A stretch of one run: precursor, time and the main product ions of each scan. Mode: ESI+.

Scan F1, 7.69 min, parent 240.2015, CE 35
240.202 100
144.813 49
129.857 43
234.908 41
165.154 39
81.027 38
66.965 37
88.103 37
103.054 36
184.826 36

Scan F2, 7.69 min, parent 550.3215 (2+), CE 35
72.081 100
185.165 80
86.097 76
173.536 72
213.160 61
550.323 29
907.159 26
675.327 26
625.886 23
793.989 22
1093.458 21
240.524 20
246.181 19
50.150 19
62.552 19
437.848 19
84.020 18
76.129 18
85.752 18
128.837 17
109.170 17
115.111 17
150.298 17
185.472 17

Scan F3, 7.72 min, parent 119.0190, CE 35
87.081 100
104.268 96
69.384 88
97.181 85
77.175 84
79.801 81
57.911 78
78.371 76
105.523 75
88.737 73
52.685 66

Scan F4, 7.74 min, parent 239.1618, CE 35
239.162 100
81.070 28
130.052 24
56.068 22
237.198 22
222.134 21

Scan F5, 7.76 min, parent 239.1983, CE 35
239.199 100
93.070 7
91.058 7
116.076 6
94.886 6

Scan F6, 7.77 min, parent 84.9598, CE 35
78.025 100
66.668 93
71.395 85

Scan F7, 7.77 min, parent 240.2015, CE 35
240.202 100
114.764 55
57.711 55
50.151 53
70.101 53
90.402 53
147.752 52
224.695 52
81.184 52
107.171 51
60.160 49
214.125 49
82.666 49
64.659 48

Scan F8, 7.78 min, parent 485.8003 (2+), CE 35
72.081 100
185.165 78
86.097 76
213.161 69
129.103 46
758.445 35
186.124 28
659.377 24
769.103 22
446.174 20
423.827 20
323.229 19
256.030 18
237.038 18
415.865 18
826.540 18
89.311 18
356.417 17
305.087 17
968.634 17
228.037 17
140.928 16
85.430 16
356.391 16
80.441 16
61.382 16
147.606 16
51.915 15

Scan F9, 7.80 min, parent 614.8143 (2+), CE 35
120.081 100
219.150 41
614.816 33
247.145 28
129.103 24
605.812 14
186.124 14
72.081 14
420.210 12
84.081 11
606.308 10
50.654 7
74.060 7
495.482 7
90.560 7
734.109 6
166.182 6
224.590 6
57.100 6
70.560 6
51.880 6
101.464 6
52.190 6
109.815 5
103.458 5

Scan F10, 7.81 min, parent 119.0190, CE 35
69.070 100
91.055 99
68.616 64
50.092 58
52.147 55
86.810 54
117.463 54
89.080 53

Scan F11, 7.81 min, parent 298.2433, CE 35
298.244 100
149.998 13
149.989 12
149.971 11
150.015 9
150.006 9
160.125 8
89.910 8
185.962 8

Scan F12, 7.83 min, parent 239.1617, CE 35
239.162 100
73.047 25
151.112 21
95.086 20
225.981 19
110.866 18

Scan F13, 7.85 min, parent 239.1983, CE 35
239.199 100
71.974 7
123.107 6

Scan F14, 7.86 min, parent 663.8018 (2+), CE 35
72.081 100
120.081 60
166.087 36
233.166 32
86.097 22
531.731 20
173.531 14
173.553 12
523.215 11
84.045 10
265.156 10
173.522 10
358.136 9
173.561 8
261.159 8
187.108 8
173.496 7
173.570 7
301.115 6
60.045 6
567.266 6
581.262 6
523.718 6
101.071 6
392.123 6
173.579 6
522.720 5
227.067 5

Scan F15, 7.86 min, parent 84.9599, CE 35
72.497 100
76.878 96
64.404 86

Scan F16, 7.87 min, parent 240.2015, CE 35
240.202 100
122.854 54
219.100 52
108.846 46
151.182 45
182.053 43

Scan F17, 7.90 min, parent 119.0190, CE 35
78.473 100
88.377 100
59.848 82
72.110 82
51.242 79
79.548 78
63.748 77
116.825 73
98.173 72
71.156 71
59.963 71
82.655 69
61.249 64

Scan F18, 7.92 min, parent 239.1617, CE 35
239.163 100
57.957 24
187.156 23
145.103 23
63.022 22
60.955 19

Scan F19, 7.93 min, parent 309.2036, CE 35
309.205 100
80.948 12
161.119 9
115.010 9
274.949 9
289.318 8
298.137 8
132.964 8
123.932 7

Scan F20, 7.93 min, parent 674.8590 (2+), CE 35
86.097 100
201.087 54
120.081 43
565.816 40
617.198 27
72.081 24
84.045 24
509.272 22
102.055 22
879.110 21
357.208 20
331.260 20
88.158 19
70.288 19
93.193 18
625.305 18
299.497 18
332.236 17
60.173 17
106.722 17
71.810 17
358.120 17
216.060 16
81.483 16
104.079 16
108.962 15

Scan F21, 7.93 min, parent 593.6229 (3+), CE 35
593.625 100
355.071 59
216.099 40
105.066 40
120.081 28
60.045 26
181.061 25
129.103 25
285.011 23
72.081 20
588.281 19
587.951 18
342.410 18
607.890 18
84.045 17
65.923 16
1041.154 16
275.418 16
239.097 16
363.344 16
222.607 16
554.664 15
86.097 15
1165.533 15
163.596 15
82.587 15
205.109 15
347.695 15

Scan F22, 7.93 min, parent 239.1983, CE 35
239.199 100
103.853 8
81.070 7
50.028 7

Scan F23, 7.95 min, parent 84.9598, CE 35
65.470 100
65.641 100

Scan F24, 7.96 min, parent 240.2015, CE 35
240.202 100
83.067 41
213.848 40
151.045 40
66.922 39

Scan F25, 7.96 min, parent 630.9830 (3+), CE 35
86.097 100
630.984 66
625.314 21
129.103 20
110.071 19
625.645 19
101.071 16
201.124 15
499.290 14
173.129 14
564.280 14
384.204 13
84.045 13
368.194 12
72.081 10
120.081 10
181.061 9
69.070 9
84.081 9
105.066 9
510.276 9
1690.767 9
781.891 8
149.993 8
216.099 8
481.276 8
667.353 7
150.002 7

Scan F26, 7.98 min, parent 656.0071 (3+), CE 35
86.097 100
219.135 91
132.102 76
145.097 52
874.446 34
74.060 29
84.045 25
173.093 20
101.071 20
809.421 19
173.129 17
758.902 14
650.007 13
129.066 12
1283.797 12
464.731 12
456.224 12
60.045 11
617.018 11
1716.875 11
143.572 11
611.978 11
714.875 11
63.041 10
194.588 10
1474.705 10
241.132 10
178.478 10

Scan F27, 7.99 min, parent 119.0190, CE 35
69.070 100
85.438 99
86.508 95

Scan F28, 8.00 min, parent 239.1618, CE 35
239.163 100
54.048 15
62.035 14
199.201 14
89.060 14

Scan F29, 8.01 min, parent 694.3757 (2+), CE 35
694.378 100
86.097 47
129.103 19
173.548 9
84.081 9
187.144 4
627.453 4
254.150 3
1165.845 3
369.175 3
52.812 3
302.102 3
113.072 3
623.114 3
201.860 3
416.192 3
66.898 3
96.972 3
72.168 3
115.933 3
195.473 3
210.661 3
61.333 3

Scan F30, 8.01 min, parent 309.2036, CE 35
309.205 100
80.948 12
248.261 11
99.038 11
107.967 10
104.976 9
114.052 9
196.114 9
72.041 9
53.958 8
54.061 8
68.046 8

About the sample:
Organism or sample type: Vibrio cholerae
Mass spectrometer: Thermo Fusion Orbitrap
Material: bacterial cells
Method: rp pos
Strain: N16961 background
Run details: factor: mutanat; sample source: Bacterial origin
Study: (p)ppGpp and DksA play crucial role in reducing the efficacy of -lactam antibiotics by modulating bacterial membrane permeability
